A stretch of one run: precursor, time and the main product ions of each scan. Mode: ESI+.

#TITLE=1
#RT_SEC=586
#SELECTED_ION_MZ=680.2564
M/Z intensity
365.1341 100
337.1028 34
366.1364 28
338.1070 14
677.4494 4
677.4053 4

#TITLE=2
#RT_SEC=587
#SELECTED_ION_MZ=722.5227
M/Z intensity
361.2732 100
233.1697 64
117.0867 57
175.1282 52
283.2594 33
362.2740 32
364.2604 27
389.2455 23
585.5312 21
719.4756 20
291.2148 20
679.4644 19
284.2605 18
621.3314 18
115.0754 16
367.2682 16
337.1002 15
447.2944 14
142.9404 13
380.2377 13
599.4216 13
425.2607 12
720.6332 12
505.3161 12
269.2211 12
176.1362 11
159.1337 11
313.1958 11
186.1222 11
255.1571 10
330.2759 10
407.3054 10
290.7226 9
215.1637 9
423.2004 9
438.2896 9

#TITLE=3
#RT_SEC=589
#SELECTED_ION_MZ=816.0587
M/Z intensity
816.0607 100
813.5865 51
813.6431 43
175.1304 40
813.0786 35
389.2493 34
157.0993 28
215.1416 28
273.1828 27
233.1699 25
292.2166 24
157.1177 24
621.4160 24
115.0714 23
302.2072 20
244.1619 20
291.2146 19
447.2966 19
814.0886 18
679.4620 16
795.5510 14
186.1225 13
812.6038 13
563.3730 13
622.4141 12
199.1647 12
680.4639 11
390.2567 10
505.3328 10
737.4993 10
351.2307 9
177.1351 9
498.3674 9
506.3380 9
117.0882 9
796.5435 9

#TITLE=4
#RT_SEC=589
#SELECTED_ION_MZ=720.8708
M/Z intensity
233.1712 100
175.1294 84
117.0865 74
283.2617 72
157.1188 43
361.2688 40
389.2501 32
447.2972 29
309.2424 27
718.5344 26
244.1568 22
291.2207 21
679.4610 21
621.4260 21
184.0723 20
467.2999 20
153.1270 19
364.2570 19
717.5366 18
484.3546 17
101.0899 17
337.1081 16
583.5009 16
251.1849 15
284.2609 15
389.2791 15
563.3266 15
506.3334 15
601.4291 14
142.9342 14
151.1131 13
299.7216 13
688.4828 13
448.2902 13
622.4284 13
331.2292 13

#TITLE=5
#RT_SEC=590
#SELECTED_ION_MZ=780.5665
M/Z intensity
233.1709 100
175.1293 72
117.0901 46
337.1065 42
157.1156 36
291.2177 28
137.1083 26
365.1355 26
115.0730 26
563.3758 25
778.5684 23
496.3315 22
778.5258 22
505.3412 21
101.0915 20
778.6465 20
361.2691 19
279.2357 19
215.1532 19
389.2505 19
447.2920 18
465.3719 17
400.9655 17
185.1087 16
184.0708 16
477.1928 15
642.4172 15
463.3042 15
677.4376 15
437.3528 15
347.3932 14
603.3965 14
452.3367 14
616.4636 14
583.3715 14
721.4935 14

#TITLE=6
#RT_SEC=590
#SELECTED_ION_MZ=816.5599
M/Z intensity
816.5608 100
814.0877 69
505.3334 66
175.1268 57
813.6151 51
447.2953 51
215.1433 43
563.3779 39
117.0863 38
186.1187 38
813.0846 37
331.2297 35
814.6209 33
679.4649 28
273.1852 28
389.2489 25
737.5012 24
365.1308 23
251.1821 22
302.2034 21
206.1373 20
157.1170 20
291.2101 19
244.1593 18
680.4500 17
235.1569 16
233.1721 16
739.5062 16
564.3602 15
619.3942 15
622.4420 14
506.3326 14
677.4434 14
561.3610 14
738.5060 13
371.2414 13

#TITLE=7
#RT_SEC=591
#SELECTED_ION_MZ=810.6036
M/Z intensity
175.1295 100
233.1711 93
117.0869 56
810.6053 53
186.1214 39
505.3348 39
808.6780 37
291.2141 33
389.2497 33
447.2941 30
157.1163 29
563.3792 28
349.2594 25
273.1837 25
302.2051 24
215.1572 23
244.1614 22
299.7255 21
737.5014 21
204.1514 21
679.4630 20
407.3000 20
621.4211 20
283.2601 19
790.5850 19
367.2672 19
115.0699 19
159.1344 16
523.3837 16
302.7009 15
158.1206 15
300.2328 14
331.2112 14
176.1323 14
270.7081 13
674.5113 13

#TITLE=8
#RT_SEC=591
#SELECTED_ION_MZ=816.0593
M/Z intensity
816.0635 100
813.5854 74
447.2899 39
186.1212 35
233.1718 34
175.1292 33
813.0797 29
679.4548 28
244.1661 25
505.3326 25
215.1450 25
813.6407 24
389.2493 23
302.2053 23
117.0855 22
621.4128 22
563.3746 19
503.3163 18
157.1186 17
814.0950 17
99.0754 15
506.3306 14
737.5021 13
680.4714 13
291.2119 11
563.4086 11
796.5517 11
255.1512 11
273.1851 10
251.1826 9
795.5504 9
564.3810 8
622.4180 8
197.1117 7
738.5173 7
101.0904 7

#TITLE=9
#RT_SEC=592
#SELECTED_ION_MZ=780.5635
M/Z intensity
184.0694 100
337.1089 98
175.1304 85
115.0716 84
117.0887 80
233.1740 60
157.1220 52
778.6461 50
291.2104 36
409.7668 36
780.5602 35
777.4328 33
389.2445 32
325.2136 31
185.1138 31
465.3820 29
409.2647 28
205.1594 28
309.2259 27
365.1343 26
679.4701 25
778.5945 25
554.3934 24
99.0799 24
390.2788 23
621.4282 23
777.5397 23
352.7241 23
349.2723 22
730.5389 21
564.3815 20
216.1643 20
445.2506 20
754.0225 20
535.4071 19
478.3380 19

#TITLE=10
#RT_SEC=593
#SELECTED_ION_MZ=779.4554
M/Z intensity
779.4537 100
184.0687 21
337.1048 20
117.0865 12
175.1302 7
621.4243 7
115.0768 6
705.3959 6
723.3952 5
777.4953 5
465.3583 5
447.2906 5
777.5554 5
115.0675 4
679.4611 4
506.3404 4
422.3510 4
612.4065 4
361.2683 4
563.3613 4
261.2204 4
209.1482 4
331.2257 4
505.3361 3
408.2458 3
249.0704 3
661.3950 3
371.2364 3
503.3070 3
198.1205 3
643.4636 3
125.0930 3
365.1380 3
223.1310 3
251.1198 3
496.3734 3

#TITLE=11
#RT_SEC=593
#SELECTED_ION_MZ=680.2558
M/Z intensity
365.1319 100
337.1032 57
366.1379 31
338.1047 10
367.1405 5
677.4141 4
678.4809 3

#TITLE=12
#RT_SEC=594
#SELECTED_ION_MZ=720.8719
M/Z intensity
117.0859 100
233.1721 95
175.1302 56
361.2689 54
283.2579 40
157.1178 39
505.3320 32
679.4610 29
563.3782 29
621.4280 28
215.1428 27
309.2313 27
244.1635 27
115.0693 27
389.2561 25
447.3135 23
291.2168 22
425.3147 22
483.3441 21
674.5032 21
364.2643 21
680.4688 19
157.1015 19
409.2750 18
717.5338 18
583.5163 18
390.2452 17
717.5066 17
438.2845 16
331.2318 16
718.5605 15
589.9369 15
176.1324 14
703.4999 14
149.0568 13
335.1513 13

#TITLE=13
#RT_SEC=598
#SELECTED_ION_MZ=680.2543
M/Z intensity
365.1347 100
337.1032 39
366.1384 18
677.4603 9
678.4786 6
338.1097 6
421.2172 4

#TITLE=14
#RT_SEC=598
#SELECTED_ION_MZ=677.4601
M/Z intensity
365.1351 100
337.1044 40
677.4597 17
366.1402 14
338.1074 7
675.4662 5
489.3617 4
505.3456 3

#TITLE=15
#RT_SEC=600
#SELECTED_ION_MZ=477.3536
M/Z intensity
477.3533 100
93.0644 15
141.0895 14
475.3257 12
219.0897 12
109.0974 9
149.1323 9
201.1232 8
271.2426 8
281.2880 8
387.2953 8
182.9133 7
278.2465 7
405.2109 7
161.0910 7
175.1466 7
186.1444 7
381.2790 7
272.2437 7
176.0578 6
99.0759 6
292.2330 6
197.0810 6
473.3570 6
229.1934 6
95.0814 6
300.2282 6
475.4012 6
337.0941 6
144.0902 5
437.3277 5
119.0802 5

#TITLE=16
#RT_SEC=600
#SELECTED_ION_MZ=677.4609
M/Z intensity
365.1346 100
337.1023 51
677.4596 22
366.1364 16
338.1053 12
675.4798 5
505.3438 5
365.1854 4
311.2531 3
267.1187 3

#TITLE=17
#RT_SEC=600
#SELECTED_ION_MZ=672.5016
M/Z intensity
227.1271 100
670.4971 46
467.3716 41
669.5121 40
669.4702 36
189.1069 36
485.3616 30
337.1033 29
228.1306 28
419.2329 27
241.1476 27
361.2366 27
335.2056 26
294.1305 26
309.2721 25
271.2567 25
602.4600 25
283.2577 25
350.3135 24
262.2526 24
119.0826 23
173.1265 22
185.1114 22
293.2046 22
310.2755 21
158.9599 21
399.2294 21
483.3551 21
160.1141 21
337.2334 21
199.1510 21
165.0856 20
149.1293 20
109.0954 20
151.0072 20
135.1130 19

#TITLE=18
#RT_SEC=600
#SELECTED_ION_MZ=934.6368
M/Z intensity
749.4259 100
693.3539 88
637.3021 76
527.2982 73
675.3575 49
694.3463 46
582.2383 44
479.3159 43
467.0788 39
751.4304 37
581.2325 37
233.1696 35
489.3159 35
523.1406 33
617.4429 32
564.2291 32
175.1380 31
337.1034 31
731.3955 31
796.5259 31
919.7286 31
117.0830 30
479.3514 30
581.2844 29
930.7656 28
790.4646 28
91.0512 26
193.1593 26
773.5005 26
117.0128 26
590.3653 26
347.1672 25
107.0738 25
563.2542 25
418.1300 25
426.2997 25

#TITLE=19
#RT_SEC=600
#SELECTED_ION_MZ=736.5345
M/Z intensity
736.5329 100
337.1041 19
733.5388 18
734.4916 16
733.4473 15
87.0402 15
261.2234 12
184.0721 9
732.5684 9
133.0808 8
91.0491 8
147.1089 8
131.0835 7
325.1902 7
423.3222 7
177.1092 7
189.1281 7
229.1514 7
193.1136 7
301.2980 7
533.3801 7
450.2985 6
183.1565 6
317.2407 6
297.2371 6
240.1624 6
675.3095 6
195.1374 6
190.0217 6
237.0572 6
123.1116 6
185.0836 6
223.1319 6
251.1602 6
509.3907 6
298.2700 5

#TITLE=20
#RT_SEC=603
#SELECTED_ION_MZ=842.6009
M/Z intensity
842.6037 100
233.1701 79
175.1301 74
840.1163 73
679.4566 62
117.0878 62
505.3313 59
840.6580 58
244.1611 53
215.1381 46
186.1193 44
838.4615 44
839.6304 43
840.6254 42
839.6624 41
839.5839 37
839.4663 37
234.1774 36
349.2567 35
447.2957 35
291.2119 35
299.7264 35
834.0926 34
563.3776 33
840.5649 32
621.4150 31
157.1174 31
465.3362 30
389.2565 29
500.3852 27
415.8106 27
506.3336 25
133.0823 25
558.4213 24
302.2088 22
206.1350 22

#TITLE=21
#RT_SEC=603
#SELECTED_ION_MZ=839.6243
M/Z intensity
837.4562 100
175.1281 71
233.1707 57
839.6265 45
117.0886 34
291.2175 32
349.2568 29
679.4601 23
273.1895 22
159.1339 21
505.3316 19
837.5610 19
331.2256 18
836.4764 18
498.3576 17
186.1238 17
674.4999 17
309.2747 16
563.3807 16
407.2962 16
621.4167 15
835.4615 15
337.1083 14
483.3530 14
408.2964 13
619.3945 12
465.3466 12
292.2178 11
796.5494 11
447.2845 11
157.1184 11
262.1924 11
737.5042 11
603.4119 11
308.2396 10
215.1592 10

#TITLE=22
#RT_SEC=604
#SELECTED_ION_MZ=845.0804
M/Z intensity
845.0799 100
842.5978 51
447.2973 28
621.4246 27
842.1015 27
186.1207 20
505.3297 20
117.0870 19
273.1828 19
157.1184 18
843.1083 18
389.2514 17
233.1709 17
841.5754 17
563.3745 16
737.5040 15
197.1113 14
175.1310 14
215.1461 13
622.4169 13
244.1680 13
115.0712 11
679.4548 11
234.1746 11
561.3543 10
795.5372 10
331.2299 9
99.0749 8
445.2781 8
360.2439 8
738.5087 8
796.5361 8
476.8278 7
176.1333 7
447.8199 7
834.5980 6

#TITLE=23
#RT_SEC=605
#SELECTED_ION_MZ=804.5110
M/Z intensity
283.2591 100
341.0133 61
365.1340 31
801.0331 26
490.3953 23
184.0722 23
800.5223 21
360.0244 19
736.5255 19
801.5480 18
415.0811 17
355.0262 15
471.1411 14
465.3638 14
337.1071 13
109.0956 13
277.2165 12
802.0469 12
489.3915 11
279.0067 11
295.0098 11
313.0226 11
342.0200 10
154.1716 10
177.1071 10
179.1418 10
527.1899 9
454.1379 9
251.0162 9
187.1509 9
359.0166 9
467.2940 9
416.0844 9
802.5514 9
147.0415 8
492.3652 8

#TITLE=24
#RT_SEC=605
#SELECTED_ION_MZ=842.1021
M/Z intensity
175.1290 100
842.1008 92
233.1734 72
839.6326 59
291.2126 52
838.4603 41
117.0867 36
157.1173 35
244.1642 34
186.1212 34
215.1430 34
563.3742 33
505.3337 32
99.0756 31
302.2064 31
115.0709 30
273.1844 29
309.2246 28
839.5696 28
679.4663 28
839.4500 26
621.4180 25
389.2550 24
840.1353 22
737.4996 21
262.1907 20
558.4170 19
447.2987 19
465.3374 18
738.5053 18
564.3755 17
360.2495 17
367.2701 16
795.5538 16
840.5711 15
331.2190 15

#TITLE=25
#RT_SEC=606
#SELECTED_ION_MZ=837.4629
M/Z intensity
837.4593 100
175.1320 42
117.0860 37
233.1707 37
309.2750 36
835.4835 26
157.1181 16
367.2660 14
291.2145 13
310.2847 12
115.0721 11
563.3770 11
349.2611 10
425.3095 9
99.0747 9
621.4201 9
834.6935 8
781.4050 8
483.3599 8
737.5083 7
407.2967 7
505.3317 7
309.2240 6
558.4249 6
204.1504 5
447.2899 5
523.3789 5
498.3577 5
732.5647 5
311.2920 5
183.2061 5
679.4639 5
159.1389 5
834.4719 5
365.1318 5
541.4210 4

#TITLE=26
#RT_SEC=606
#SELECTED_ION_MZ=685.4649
M/Z intensity
685.4606 100
513.3502 24
683.4941 18
269.0983 17
405.2310 15
123.0359 13
371.2378 13
491.3727 13
184.0694 12
195.1199 12
155.1046 12
401.1844 12
233.0905 11
262.1225 11
251.0901 11
139.0695 10
109.0963 10
145.1190 10
515.3582 10
205.1158 10
383.2413 9
109.0586 9
293.1620 9
187.1023 9
165.1205 9
223.1067 9
321.2376 9
683.8994 9
299.1937 9
175.1510 8
133.0933 8
295.2655 8
403.2447 8
255.0947 8
97.0218 8
261.1256 8

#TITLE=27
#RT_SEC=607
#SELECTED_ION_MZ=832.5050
M/Z intensity
537.2692 100
639.3373 96
309.2762 91
481.2076 41
538.2701 39
509.2709 35
279.0883 28
435.1989 27
117.0897 25
407.1285 18
621.4249 18
233.1728 18
175.1275 16
335.1497 16
215.1606 14
611.3348 14
195.1441 13
641.3403 13
830.5991 13
505.3313 13
351.0721 12
509.2009 12
277.2172 12
612.3425 12
310.2820 12
184.0702 11
425.1032 11
307.0760 11
829.6353 10
409.2170 10
115.0702 10
640.3406 10
515.3744 10
424.0986 9
137.1054 9
622.4218 9

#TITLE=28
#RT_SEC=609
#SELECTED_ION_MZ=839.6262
M/Z intensity
175.1294 100
233.1724 85
117.0875 70
837.4599 61
186.1219 55
215.1421 53
273.1856 48
291.2154 45
157.1187 44
389.2517 43
839.6317 43
244.1635 39
563.3745 35
115.0721 33
447.2925 33
505.3327 31
679.4610 30
621.4165 28
737.5027 28
270.7090 26
262.1940 25
159.1342 21
349.2567 21
99.0755 21
407.2987 20
331.2272 20
365.1353 18
204.1510 18
616.4630 17
795.5424 16
302.2046 16
299.7261 16
425.3105 15
309.2266 14
360.2473 13
503.3190 12

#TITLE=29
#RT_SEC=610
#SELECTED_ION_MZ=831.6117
M/Z intensity
309.2766 100
175.1308 50
233.1729 44
639.3395 44
365.1342 42
389.2502 39
829.6656 39
291.2238 38
714.4200 30
186.1199 26
829.5880 25
115.0715 24
367.2632 22
640.3404 21
315.2920 21
117.0895 21
739.4140 20
827.6013 19
643.4365 19
537.2682 19
679.4674 18
465.3428 18
157.1202 18
407.2997 18
563.3720 18
331.2056 17
234.1794 17
283.1728 17
763.5747 17
302.2033 17
491.3710 16
273.2083 16
95.0887 16
113.1288 16
228.1995 16
828.5562 16

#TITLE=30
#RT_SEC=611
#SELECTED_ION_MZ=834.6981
M/Z intensity
309.2769 100
117.0863 36
233.1705 27
175.1292 24
834.7079 23
310.2787 21
115.0725 17
447.2948 10
177.1041 9
315.2807 9
621.4180 9
563.3755 8
537.2678 8
832.5919 8
371.2369 8
832.6755 8
830.6516 7
680.4608 7
737.5031 7
521.3765 7
161.1134 6
87.0419 6
501.3075 6
289.1986 6
319.7517 6
207.2154 6
831.6414 6
249.1769 6
765.4965 5
193.1513 5
599.2076 5
335.3049 5
558.3387 5
283.2596 5
634.9142 5
262.2070 5

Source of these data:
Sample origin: Homo sapiens
MS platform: maXis
Study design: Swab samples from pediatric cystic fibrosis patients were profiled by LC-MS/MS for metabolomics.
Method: maXis LC-MS/MS
Clinical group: pediatric cystic fibrosis
Data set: Pediatric CF samples
